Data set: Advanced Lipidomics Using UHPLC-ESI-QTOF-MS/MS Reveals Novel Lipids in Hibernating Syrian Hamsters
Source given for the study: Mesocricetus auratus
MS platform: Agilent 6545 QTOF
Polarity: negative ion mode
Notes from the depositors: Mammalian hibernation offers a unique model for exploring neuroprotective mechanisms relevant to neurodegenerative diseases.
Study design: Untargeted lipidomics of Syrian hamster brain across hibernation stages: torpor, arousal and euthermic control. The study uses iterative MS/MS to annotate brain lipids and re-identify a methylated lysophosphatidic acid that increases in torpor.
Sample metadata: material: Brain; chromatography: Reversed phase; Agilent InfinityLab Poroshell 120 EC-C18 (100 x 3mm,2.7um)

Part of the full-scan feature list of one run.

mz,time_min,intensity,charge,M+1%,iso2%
241.217,7.45,1.2e3,-,-,-
866.581,7.45,7.4e2,-,-,-
93.034,7.45,5.8e2,-,-,-
395.313,7.45,1.4e3,-,-,-
773.533,7.46,2.7e3,1,46,18
1572.897,7.46,7.5e2,-,-,-
468.282,7.46,1.8e3,-,-,-
396.316,7.46,6.0e2,-,-,-
269.248,7.47,1.4e3,-,-,-
408.283,7.47,8.9e2,-,-,-
1573.900,7.47,7.7e2,-,-,-
947.580,7.47,6.0e2,-,-,-
127.076,7.48,6.1e2,-,-,-
687.496,7.48,6.3e2,-,-,-
417.322,7.49,1.3e3,-,-,-
410.279,7.49,1.1e3,-,-,-
213.058,7.49,7.9e2,-,-,-
285.270,7.49,1.2e3,-,-,-
1175.774,7.49,7.5e2,1,91,-
789.602,7.49,6.0e2,-,-,-
770.533,7.50,2.8e3,-,-,-
983.001,7.51,1.1e3,-,-,-
279.232,7.51,7.4e2,-,-,-
870.601,7.51,6.2e2,-,-,-
394.317,7.51,5.9e2,-,-,-
951.602,7.51,6.5e2,-,-,-
788.599,7.52,2.2e3,-,-,-
771.536,7.52,1.4e3,1,31,-
257.239,7.52,1.1e3,-,-,-
798.536,7.52,1.2e3,-,-,-
831.437,7.52,5.9e2,-,-,-
954.565,7.53,2.6e3,1,47,-
1036.568,7.53,1.2e3,1,60,-
253.082,7.53,5.9e2,-,-,-
111.004,7.53,1.3e3,-,-,-
393.317,7.53,6.2e2,-,-,-
869.599,7.54,1.1e3,-,-,-
873.566,7.54,2.6e3,1,36,-
271.227,7.54,6.3e2,-,-,-
797.533,7.55,1.9e3,-,-,-
110.007,7.55,7.4e2,-,-,-
795.537,7.55,9.3e2,-,-,-
719.545,7.55,8.9e2,-,-,-
794.533,7.57,1.7e3,-,-,-
102.964,7.57,6.4e2,-,-,-
80.963,7.57,6.7e2,-,-,-
167.976,7.58,6.0e2,-,-,-
411.347,7.59,6.3e2,-,-,-
501.416,7.59,2.0e3,-,-,-
809.514,7.59,1.1e3,-,-,-
787.532,7.60,3.5e3,-,-,-
502.418,7.60,6.0e2,-,-,-
890.512,7.61,1.1e3,1,64,-
765.516,7.61,6.8e2,1,76,-
972.515,7.61,5.8e2,-,-,-
785.552,7.62,2.5e3,-,-,-
926.513,7.62,1.7e3,-,-,-
1008.516,7.62,7.2e2,1,60,-
808.510,7.63,2.3e3,-,-,-
519.282,7.63,6.1e2,-,-,-
927.516,7.63,8.7e2,1,42,-
870.504,7.64,7.1e2,-,-,-
468.281,7.65,1.9e3,-,-,-
808.548,7.65,3.0e3,1,52,-
788.534,7.66,9.6e2,-,-,-
439.379,7.67,6.2e2,-,-,-
299.258,7.67,6.2e2,-,-,-
123.968,7.67,6.0e2,-,-,-
711.496,7.69,8.5e2,-,-,-
519.280,7.69,6.1e2,-,-,-
788.590,7.70,6.6e2,-,-,-
282.252,7.72,1.2e3,-,-,-
154.947,7.72,5.8e2,-,-,-
922.577,7.73,1.3e3,-,-,-
842.581,7.73,8.5e2,-,-,-
784.593,7.73,2.1e3,1,45,18
932.573,7.73,1.5e3,1,48,-
607.493,7.73,8.3e2,-,-,-
810.586,7.73,8.0e2,1,56,-
1004.580,7.73,7.9e2,-,-,-
788.577,7.73,6.0e2,1,49,-
724.572,7.74,7.1e2,-,-,-
812.539,7.74,6.9e2,-,-,-
810.528,7.74,2.5e3,-,-,-
923.581,7.75,9.4e2,-,-,-
620.525,7.76,1.2e3,-,-,-
832.509,7.77,8.6e2,-,-,-
811.531,7.77,1.2e3,-,-,-
737.511,7.78,1.5e3,-,-,-
743.483,7.78,6.4e2,-,-,-
132.923,7.79,6.1e2,-,-,-
338.244,7.79,1.5e3,-,-,-
878.591,7.79,3.1e3,-,-,-
117.019,7.80,6.2e2,-,-,-
958.589,7.81,9.5e2,1,61,-
879.592,7.81,8.0e2,-,-,-
763.596,7.83,8.8e2,1,68,-
98.939,7.83,7.1e2,-,-,-
657.509,7.83,5.8e2,-,-,-
117.019,7.84,6.2e2,-,-,-
183.005,7.85,6.1e2,-,-,-
798.564,7.87,7.8e2,-,-,-
199.170,7.87,6.9e2,-,-,-
365.266,7.87,6.1e2,-,-,-
843.515,7.87,7.0e2,-,-,-
101.967,7.88,9.0e2,-,-,-
369.300,7.88,6.2e2,-,-,-
110.007,7.88,6.6e2,-,-,-
102.932,7.88,6.5e2,-,-,-
96.976,7.89,1.6e3,-,-,-
383.316,7.89,5.8e2,-,-,-
297.279,7.91,6.2e2,-,-,-
582.510,7.92,1.0e3,-,-,-
143.991,7.92,6.0e2,-,-,-
381.373,7.92,3.8e3,-,-,-
117.019,7.93,6.2e2,-,-,-
983.019,7.93,7.8e2,-,-,-
382.377,7.94,1.3e3,-,-,-
981.583,7.94,8.9e2,-,-,-
899.580,7.95,1.1e3,-,-,-
934.507,7.95,8.6e2,-,-,-
517.298,7.95,6.2e2,-,-,-
740.513,7.95,1.3e3,-,-,-
795.495,7.95,1.1e3,-,-,-
772.478,7.95,8.2e2,-,-,-
821.513,7.96,1.0e3,1,32,-
817.578,7.96,3.0e3,1,31,-
898.578,7.96,1.5e3,-,-,-
902.512,7.97,7.5e2,-,-,-
801.489,7.97,1.3e3,1,58,-
851.502,7.98,3.5e3,1,48,17
1015.508,7.98,9.6e2,-,-,-
469.298,7.98,8.0e2,-,-,-
180.940,7.98,5.8e2,-,-,-
820.510,7.98,1.8e3,-,-,-
787.421,7.98,1.0e3,1,55,-
285.181,7.99,1.5e3,-,-,-
1375.998,7.99,6.0e2,-,-,-
79.965,7.99,6.0e2,-,-,-
933.504,7.99,1.7e3,-,-,-
669.261,8.00,5.9e2,-,-,-
691.508,8.00,7.0e2,-,-,-
609.239,8.00,6.4e2,-,-,-
983.019,8.05,9.5e2,-,-,-
728.522,8.05,7.6e2,-,-,-
775.597,8.06,9.9e2,1,47,-
878.591,8.06,9.4e2,-,-,-
916.578,8.07,9.5e2,1,66,-
443.259,8.07,6.3e2,-,-,-
171.066,8.08,1.2e3,-,-,-
675.496,8.09,2.1e3,-,-,-
123.968,8.10,6.1e2,-,-,-
172.998,8.11,6.8e2,-,-,-
903.605,8.11,3.3e3,-,-,-
676.499,8.11,9.0e2,-,-,-
468.281,8.12,1.8e3,-,-,-
429.014,8.12,6.6e2,-,-,-
116.972,8.12,6.8e2,-,-,-
199.169,8.13,6.1e2,-,-,-
942.587,8.13,5.9e2,-,-,-
862.595,8.14,2.5e3,1,27,-
778.559,8.14,2.2e3,1,52,20
904.607,8.14,1.3e3,-,-,-
132.923,8.16,6.3e2,-,-,-
142.020,8.18,6.8e2,-,-,-
877.517,8.18,6.5e2,-,-,-
823.549,8.19,1.4e3,-,-,-
389.291,8.19,5.9e2,-,-,-
742.538,8.19,8.8e2,-,-,-
716.520,8.19,7.0e2,-,-,-
667.514,8.21,7.4e2,-,-,-
715.517,8.21,2.9e3,-,-,-
764.520,8.21,7.7e2,1,63,-
878.517,8.21,6.3e2,-,-,-
131.034,8.22,7.0e2,-,-,-
110.007,8.22,6.3e2,-,-,-
776.529,8.23,7.1e2,-,-,-
156.943,8.23,6.3e2,-,-,-
471.280,8.24,5.9e2,-,-,-
761.540,8.25,1.7e3,1,52,-
775.527,8.25,1.3e3,-,-,-
115.920,8.25,8.8e2,-,-,-
819.515,8.25,9.0e2,1,58,-
822.499,8.25,6.3e2,-,-,-
468.282,8.26,1.7e3,-,-,-
739.518,8.26,2.1e3,-,-,-
754.538,8.26,1.8e3,1,52,-
228.938,8.28,7.5e2,-,-,-
187.097,8.28,7.8e2,-,-,-
158.939,8.30,6.6e2,-,-,-
608.525,8.30,1.6e3,1,43,-
481.425,8.31,1.4e3,-,-,-
784.518,8.33,1.0e3,-,-,-
89.024,8.33,7.3e2,-,-,-
865.517,8.33,1.1e3,-,-,-
704.521,8.33,7.8e2,-,-,-
837.549,8.35,3.2e3,-,-,-
888.570,8.35,7.2e2,-,-,-
783.515,8.35,2.2e3,-,-,-
512.353,8.36,7.1e2,-,-,-
